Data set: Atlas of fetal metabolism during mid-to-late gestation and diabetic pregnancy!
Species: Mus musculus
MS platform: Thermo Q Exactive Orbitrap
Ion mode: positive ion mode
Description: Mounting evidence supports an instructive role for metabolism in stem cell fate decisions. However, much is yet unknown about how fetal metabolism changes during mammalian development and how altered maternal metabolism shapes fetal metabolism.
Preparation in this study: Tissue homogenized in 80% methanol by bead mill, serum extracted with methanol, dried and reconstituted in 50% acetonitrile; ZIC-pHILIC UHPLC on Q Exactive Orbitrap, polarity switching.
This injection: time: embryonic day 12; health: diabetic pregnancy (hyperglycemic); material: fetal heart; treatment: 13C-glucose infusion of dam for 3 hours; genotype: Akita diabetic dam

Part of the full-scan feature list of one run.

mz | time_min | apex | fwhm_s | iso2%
183.9655 | 10.63 | 2.4e4 | 27 | -
228.1234 | 10.63 | 2.4e4 | 177 | -
292.9424 | 10.63 | 2.1e4 | 16 | -
290.0727 | 10.63 | 1.5e4 | 26 | -
374.9414 | 10.63 | 9.4e3 | 13 | -
179.0101 | 10.63 | 8.7e3 | 13 | -
390.9193 | 10.63 | 7.9e3 | 13 | -
222.0973 | 10.63 | 7.3e3 | 13 | -
195.0654 | 10.63 | 7.0e3 | 106 | -
137.9835 | 10.69 | 1.2e5 | 16 | -
252.9774 | 10.69 | 9.3e4 | 16 | -
257.9327 | 10.69 | 7.2e4 | 16 | -
212.1274 | 10.69 | 5.8e4 | 24 | -
176.9618 | 10.69 | 5.2e4 | 23 | -
262.8882 | 10.69 | 5.2e4 | 20 | -
260.0016 | 10.69 | 4.2e4 | 23 | -
244.0239 | 10.69 | 3.8e4 | 23 | -
158.9128 | 10.69 | 3.1e4 | 27 | -
235.9508 | 10.69 | 2.5e4 | 13 | -
193.9885 | 10.69 | 2.2e4 | 20 | -
202.9976 | 10.69 | 2.1e4 | 23 | -
278.8620 | 10.69 | 1.7e4 | 16 | -
153.9574 | 10.69 | 1.4e4 | 13 | -
276.9647 | 10.69 | 1.3e4 | 16 | -
273.9067 | 10.69 | 9.9e3 | 13 | -
240.1710 | 10.69 | 9.1e3 | 34 | -
297.8977 | 10.69 | 8.2e3 | 13 | -
502.0029 | 10.74 | 2.0e5 | 24 | 9
142.9388 | 10.74 | 1.7e5 | 27 | -
185.1288 | 10.74 | 1.5e5 | 23 | -
444.0320 | 10.74 | 6.5e4 | 27 | -
506.9599 | 10.74 | 5.8e4 | 24 | -
212.0139 | 10.74 | 5.0e4 | 16 | -
198.9437 | 10.74 | 3.5e4 | 27 | -
218.9751 | 10.74 | 3.2e4 | 23 | -
354.0262 | 10.74 | 2.2e4 | 27 | -
240.9571 | 10.74 | 1.8e4 | 23 | -
212.0740 | 10.74 | 1.6e4 | 61 | -
316.9518 | 10.74 | 1.4e4 | 23 | -
621.9392 | 10.74 | 1.3e4 | 16 | -
240.9155 | 10.74 | 1.3e4 | 23 | -
236.9855 | 10.74 | 1.2e4 | 23 | -
318.8929 | 10.74 | 1.2e4 | 23 | -
505.0128 | 10.74 | 9.9e3 | 20 | -
297.9072 | 10.74 | 9.8e3 | 23 | -
561.9699 | 10.74 | 5.9e3 | 20 | -
484.9762 | 10.79 | 6.1e4 | 24 | -
164.9208 | 10.79 | 3.7e4 | 27 | -
547.9723 | 10.79 | 3.0e4 | 27 | -
224.9792 | 10.79 | 2.3e4 | 27 | -
212.1744 | 10.79 | 2.3e4 | 26 | -
210.0615 | 10.79 | 1.9e4 | 20 | -
212.1358 | 10.79 | 1.4e4 | 41 | -
300.9744 | 10.79 | 1.3e4 | 23 | -
368.0414 | 10.79 | 7.5e3 | 20 | -
179.1288 | 10.85 | 2.6e5 | 24 | -
215.0164 | 10.85 | 2.7e4 | 17 | -
523.9722 | 10.85 | 2.2e4 | 27 | -
223.9451 | 10.85 | 1.3e4 | 20 | -
528.9422 | 10.85 | 1.2e4 | 31 | -
262.8974 | 10.85 | 1.2e4 | 27 | -
466.0141 | 10.85 | 1.1e4 | 24 | -
180.8948 | 10.85 | 9.6e3 | 16 | -
239.9229 | 10.85 | 8.8e3 | 24 | -
524.9559 | 10.85 | 8.1e3 | 20 | -
228.1708 | 10.85 | 7.7e3 | 24 | -
238.0925 | 10.85 | 6.8e3 | 23 | -
569.9545 | 10.85 | 6.6e3 | 14 | -
152.0708 | 10.85 | 5.6e3 | 14 | -
356.0759 | 10.90 | 2.0e4 | 14 | -
264.0718 | 10.90 | 1.7e4 | 20 | -
563.9495 | 10.90 | 1.2e4 | 24 | -
357.2730 | 10.90 | 6.2e3 | 17 | -
174.1605 | 10.90 | 5.9e3 | 17 | -
551.9546 | 10.90 | 5.0e3 | 42 | -
142.0519 | 10.90 | 4.5e3 | 14 | -
606.0848 | 10.97 | 5.1e4 | 17 | -
608.0915 | 10.97 | 1.6e4 | 14 | -
612.1053 | 10.97 | 1.4e4 | 17 | -
609.0947 | 10.97 | 1.3e4 | 14 | -
628.0682 | 10.97 | 1.1e4 | 17 | -
297.9165 | 10.97 | 7.0e3 | 57 | -
206.0557 | 10.97 | 4.9e3 | 17 | -
128.0822 | 10.97 | 4.7e3 | 46 | -
133.0923 | 11.02 | 2.5e4 | 21 | -
133.0933 | 11.02 | 2.2e4 | 25 | -
133.0562 | 11.02 | 2.0e4 | 14 | -
240.9251 | 11.02 | 1.5e4 | 60 | -
70.0658 | 11.02 | 1.1e4 | 14 | -
133.0909 | 11.02 | 1.1e4 | 21 | -
221.0174 | 11.02 | 1.0e4 | 268 | -
244.0337 | 11.02 | 7.8e3 | 70 | -
300.9839 | 11.02 | 6.9e3 | 49 | -
200.2015 | 11.02 | 6.6e3 | 83 | -
133.0761 | 11.02 | 6.2e3 | 21 | -
288.1960 | 11.02 | 5.6e3 | 27 | -
529.9700 | 11.02 | 5.4e3 | 21 | -
272.2587 | 11.02 | 4.9e3 | 38 | -
286.2016 | 11.02 | 4.8e3 | 24 | -
212.2124 | 11.02 | 4.5e3 | 31 | -
